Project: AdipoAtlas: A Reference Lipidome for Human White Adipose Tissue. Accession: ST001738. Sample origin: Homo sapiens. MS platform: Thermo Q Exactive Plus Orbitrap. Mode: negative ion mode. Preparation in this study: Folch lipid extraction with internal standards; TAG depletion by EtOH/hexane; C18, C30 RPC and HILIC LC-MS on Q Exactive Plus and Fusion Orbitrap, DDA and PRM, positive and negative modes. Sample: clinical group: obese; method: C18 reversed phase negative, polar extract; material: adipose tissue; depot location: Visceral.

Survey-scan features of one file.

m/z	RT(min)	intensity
490.824	0.96	1.6e5
224.803	0.96	1.5e5
354.849	0.96	1.4e5
387.114	0.96	9.1e4
187.934	0.96	7.7e4
290.855	0.96	6.9e4
315.877	0.96	6.6e4
811.810	0.96	5.7e4
182.810	0.96	3.8e4
119.947	0.97	9.1e5
228.903	0.97	8.5e5
432.865	0.97	7.5e5
230.900	0.97	6.1e5
121.944	0.97	3.5e5
286.861	0.97	2.3e5
288.858	0.97	2.3e5
424.833	0.97	1.6e5
558.811	0.97	1.4e5
422.836	0.97	1.3e5
356.846	0.97	1.3e5
220.871	0.97	1.3e5
313.880	0.97	1.2e5
139.007	0.97	1.2e5
218.874	0.97	1.2e5
160.915	0.97	1.1e5
628.795	0.97	1.0e5
159.869	0.97	1.0e5
368.872	0.97	1.0e5
461.881	0.97	9.6e4
436.859	0.97	8.2e4
774.799	0.97	7.9e4
494.817	0.97	6.5e4
180.066	0.97	6.3e4
381.868	0.97	6.2e4
694.786	0.97	5.7e4
1132.795	0.97	3.9e4
138.875	0.97	3.8e4
197.963	0.98	1.2e6
646.856	0.98	1.1e6
298.887	0.98	9.4e5
333.938	0.98	9.4e5
364.877	0.98	9.0e5
500.853	0.98	8.5e5
568.840	0.98	7.0e5
714.843	0.98	7.0e5
401.925	0.98	6.4e5
155.874	0.98	6.4e5
469.913	0.98	5.9e5
502.849	0.98	5.6e5
265.950	0.98	5.4e5
636.827	0.98	4.9e5
782.831	0.98	4.6e5
792.860	0.98	4.6e5
537.900	0.98	4.3e5
172.941	0.98	4.3e5
111.020	0.98	4.3e5
323.909	0.98	4.1e5
391.897	0.98	3.1e5
704.815	0.98	2.9e5
605.888	0.98	2.9e5
850.818	0.98	2.9e5
459.884	0.98	2.4e5
157.872	0.98	2.4e5
527.871	0.98	2.2e5
918.806	0.98	2.2e5
772.802	0.98	2.2e5
157.871	0.98	1.8e5
706.812	0.98	1.8e5
231.937	0.98	1.8e5
255.922	0.98	1.8e5
560.808	0.98	1.7e5
300.884	0.98	1.7e5
103.976	0.98	1.7e5
492.821	0.98	1.6e5
626.799	0.98	1.6e5
325.906	0.98	1.6e5
673.875	0.98	1.5e5
595.859	0.98	1.5e5
154.974	0.98	1.4e5
152.978	0.98	1.3e5
243.062	0.98	1.3e5
101.981	0.98	1.2e5
146.906	0.98	1.2e5
753.851	0.98	1.2e5
232.897	0.98	1.1e5
335.061	0.98	1.1e5
696.782	0.98	1.1e5
260.977	0.98	1.1e5
840.789	0.98	1.1e5
663.846	0.98	1.1e5
487.305	0.98	1.1e5
816.824	0.98	1.0e5
393.893	0.98	9.9e4
1054.779	0.98	9.5e4
572.834	0.98	9.5e4
124.991	0.98	9.5e4
257.919	0.98	9.4e4
226.802	0.98	9.0e4
908.776	0.98	8.9e4
188.935	0.98	8.5e4
884.812	0.98	8.5e4
529.868	0.98	8.4e4
741.862	0.98	8.3e4
976.764	0.98	8.2e4
377.194	0.98	8.2e4
594.843	0.98	8.1e4
132.049	0.98	7.9e4
762.773	0.98	7.9e4
140.968	0.98	7.6e4
517.842	0.98	7.6e4
846.802	0.98	7.3e4
215.033	0.98	7.3e4
162.912	0.98	7.1e4
341.109	0.98	7.0e4
855.832	0.98	6.7e4
365.916	0.98	6.6e4
1122.766	0.98	6.5e4
719.858	0.98	6.4e4
957.813	0.98	6.4e4
264.934	0.98	6.0e4
731.834	0.98	5.5e4
155.035	0.98	5.4e4
913.791	0.98	5.3e4
514.324	0.98	4.6e4
455.102	0.98	4.5e4
777.816	0.98	4.5e4
184.059	0.98	4.5e4
154.996	0.98	4.0e4
302.939	0.98	3.9e4
724.872	0.98	7.6e5
126.905	0.98	2.1e5
928.835	0.98	1.4e5
536.884	0.98	1.4e5
213.964	0.98	1.4e5
380.956	0.98	1.4e5
787.845	0.98	1.3e5
400.909	0.98	1.2e5
842.786	0.98	1.1e5
244.981	0.98	1.0e5
166.964	0.98	9.5e4
192.990	0.98	9.1e4
748.837	0.98	8.0e4
749.836	0.98	7.9e4
248.054	0.98	6.3e4
516.930	0.98	6.2e4
187.022	0.98	6.2e4
110.976	0.98	6.1e4
148.044	0.98	5.9e4
764.770	0.98	5.6e4
216.031	0.98	5.5e4
180.033	0.98	5.3e4
383.192	0.98	5.1e4
910.774	0.98	5.0e4
179.007	0.98	4.9e4
294.983	0.98	4.8e4
190.880	0.98	4.8e4
194.987	0.98	4.6e4
116.072	0.98	4.5e4
149.024	0.98	4.3e4
740.846	0.98	3.8e4
203.019	0.99	5.2e5
176.993	0.99	4.5e5
271.006	0.99	3.2e5
226.995	0.99	3.0e5
860.847	0.99	2.4e5
151.026	0.99	1.6e5
232.059	0.99	1.5e5
312.968	0.99	1.5e5
211.018	0.99	1.2e5
604.871	0.99	8.6e4
526.855	0.99	8.0e4
300.046	0.99	7.4e4
289.068	0.99	6.0e4
163.043	0.99	6.0e4
124.007	0.99	5.6e4
554.907	0.99	5.3e4
174.899	0.99	5.3e4
322.904	0.99	5.2e4
136.028	0.99	4.5e4
172.023	0.99	4.4e4
368.034	0.99	4.2e4
225.062	0.99	4.1e4
164.071	1.00	3.4e5
267.073	1.00	2.1e5
157.872	1.00	1.9e5
384.250	1.00	1.4e5
468.896	1.00	1.4e5
332.922	1.00	1.3e5
198.075	1.00	1.1e5
497.334	1.00	1.1e5
996.821	1.00	1.1e5
196.023	1.00	9.4e4
197.043	1.00	9.4e4
758.866	1.00	8.0e4
448.943	1.00	7.4e4
889.826	1.00	7.3e4
894.841	1.00	7.2e4
339.166	1.00	6.9e4
282.958	1.00	6.6e4
452.238	1.00	6.2e4
486.920	1.00	5.9e4
923.820	1.00	5.8e4
672.859	1.00	5.5e4
458.868	1.00	4.9e4
152.083	1.00	3.9e4
128.035	1.01	2.4e5
205.073	1.01	2.3e5
119.035	1.01	1.3e5
251.114	1.01	1.3e5
195.066	1.01	1.2e5
295.140	1.01	1.1e5
207.087	1.01	1.1e5
374.222	1.01	1.0e5
350.945	1.01	9.8e4
986.793	1.01	9.5e4
163.061	1.01	9.4e4
826.854	1.01	9.4e4
168.989	1.01	8.7e4
143.035	1.01	8.4e4
169.050	1.01	7.3e4
418.933	1.01	7.3e4
186.038	1.01	6.5e4
1064.809	1.01	5.9e4
208.918	1.01	5.6e4
297.928	1.01	5.1e4
248.952	1.01	4.9e4
275.075	1.01	4.6e4
316.964	1.01	4.3e4
292.987	1.02	3.8e5
360.974	1.02	2.9e5
146.983	1.02	2.3e5
428.961	1.02	2.2e5
171.027	1.02	1.8e5
174.002	1.02	1.5e5
133.051	1.02	1.2e5
158.015	1.02	1.0e5
148.980	1.02	7.1e4
821.839	1.02	7.0e4
138.913	1.02	5.5e4
690.881	1.02	5.4e4
304.969	1.02	5.1e4
231.087	1.02	4.2e4
172.900	1.03	1.9e5
157.050	1.03	1.2e5
131.035	1.03	7.3e4
183.027	1.03	7.2e4
302.971	1.03	7.0e4
185.043	1.03	6.4e4
128.959	1.03	5.0e4
246.950	1.04	3.0e5
224.999	1.04	2.5e5
213.038	1.04	1.0e5
309.057	1.04	8.9e4
446.092	1.04	7.6e4
118.051	1.04	6.4e4
138.056	1.04	6.0e4
302.101	1.04	5.8e4
245.936	1.04	4.3e4
227.054	1.04	7.3e4
142.996	1.05	8.8e4
174.899	1.05	7.4e4
186.929	1.05	6.3e4
374.241	1.05	5.5e4
222.029	1.05	5.2e4
234.928	1.05	4.9e4
229.069	1.05	4.6e4
111.009	1.05	4.0e4
213.015	1.06	5.6e5
204.124	1.06	2.8e5
241.069	1.06	2.5e5
232.929	1.06	1.1e5
134.047	1.06	1.0e5
444.094	1.06	9.7e4
215.054	1.06	9.6e4
265.109	1.06	7.9e4
210.884	1.06	6.9e4
187.042	1.06	6.5e4
189.077	1.06	5.9e4
109.029	1.06	5.1e4
154.098	1.06	4.9e4
622.895	1.06	4.6e4
100.904	1.06	4.5e4
285.095	1.06	4.5e4
139.897	1.06	4.1e4
112.988	1.07	2.5e5
145.050	1.07	1.7e5
189.057	1.07	1.4e5
203.092	1.07	9.9e4
112.015	1.07	4.6e4
210.104	1.07	3.8e4
232.057	1.08	1.7e5
201.038	1.08	1.0e5
127.076	1.08	4.3e4
115.040	1.09	4.2e5
150.056	1.09	1.7e5
186.052	1.09	1.3e5
181.051	1.09	6.4e4
154.062	1.09	5.8e4
174.899	1.09	5.5e4
253.069	1.09	5.1e4
191.930	1.09	4.4e4
173.082	1.10	1.1e6
147.066	1.10	3.8e5
159.066	1.10	1.8e5
346.196	1.10	1.0e5
131.061	1.10	8.6e4
228.960	1.10	8.1e4
245.103	1.10	4.2e4
103.040	1.11	3.1e5
564.936	1.11	1.5e5
260.069	1.11	1.3e5
112.988	1.11	1.1e5
700.911	1.11	7.3e4
114.024	1.11	5.1e4
768.899	1.11	4.6e4
241.125	1.11	4.4e4
151.984	1.11	4.3e4
254.065	1.11	4.2e4
171.066	1.11	2.1e5
158.082	1.11	7.4e4
183.066	1.11	7.1e4
261.134	1.11	5.5e4
216.062	1.11	5.0e4
226.120	1.11	4.5e4
274.962	1.12	8.0e4
126.031	1.12	6.4e4
257.103	1.12	6.3e4
306.880	1.12	5.2e4
111.045	1.12	4.7e4
153.056	1.12	4.6e4
271.119	1.12	4.0e4
734.828	1.12	3.9e4
196.025	1.13	7.7e5
129.056	1.13	4.3e5
117.056	1.13	3.4e5
161.082	1.13	2.2e5
115.021	1.13	1.9e5
496.949	1.13	1.7e5
167.071	1.13	1.5e5
217.108	1.13	1.4e5
271.166	1.13	1.2e5
632.924	1.13	1.2e5
127.040	1.13	1.1e5
229.108	1.13	1.0e5
201.077	1.13	1.0e5
418.142	1.13	1.0e5
206.082	1.13	1.0e5
220.101	1.13	7.6e4
367.158	1.13	7.4e4
125.061	1.13	7.1e4
666.841	1.13	7.0e4
227.092	1.13	5.4e4
295.120	1.13	5.1e4
402.178	1.13	4.3e4
260.932	1.14	8.5e5
143.071	1.14	3.4e5
151.040	1.14	3.1e5
171.947	1.14	1.6e5
180.016	1.14	1.6e5
215.092	1.14	1.6e5
146.025	1.14	7.1e4
141.056	1.14	5.8e4
186.077	1.15	3.7e5
172.098	1.15	1.2e5
164.037	1.15	6.8e4
193.090	1.15	6.2e4
270.146	1.15	5.6e4
236.096	1.15	4.8e4
144.045	1.16	1.9e5
236.078	1.16	1.5e5
264.927	1.16	1.2e5
352.057	1.16	6.8e4
392.912	1.16	6.4e4
219.124	1.16	4.4e4
139.076	1.16	4.4e4
179.035	1.16	3.9e4
185.082	1.17	2.9e5
199.098	1.17	2.3e5
145.051	1.17	1.2e5
155.071	1.17	1.1e5
207.060	1.17	9.2e4
255.085	1.17	8.9e4
183.005	1.17	7.4e4
227.093	1.17	6.5e4
259.119	1.17	6.4e4
132.075	1.17	6.2e4
208.073	1.17	5.5e4
650.868	1.17	4.2e4
239.092	1.17	3.9e4
187.097	1.17	8.8e5
388.996	1.17	5.4e5
137.024	1.17	1.8e5
213.113	1.17	1.3e5
270.961	1.17	1.1e5
197.082	1.17	8.7e4
582.881	1.17	8.3e4
113.061	1.17	5.5e4
123.081	1.17	4.0e4
178.978	1.18	1.1e6
135.045	1.18	9.8e4
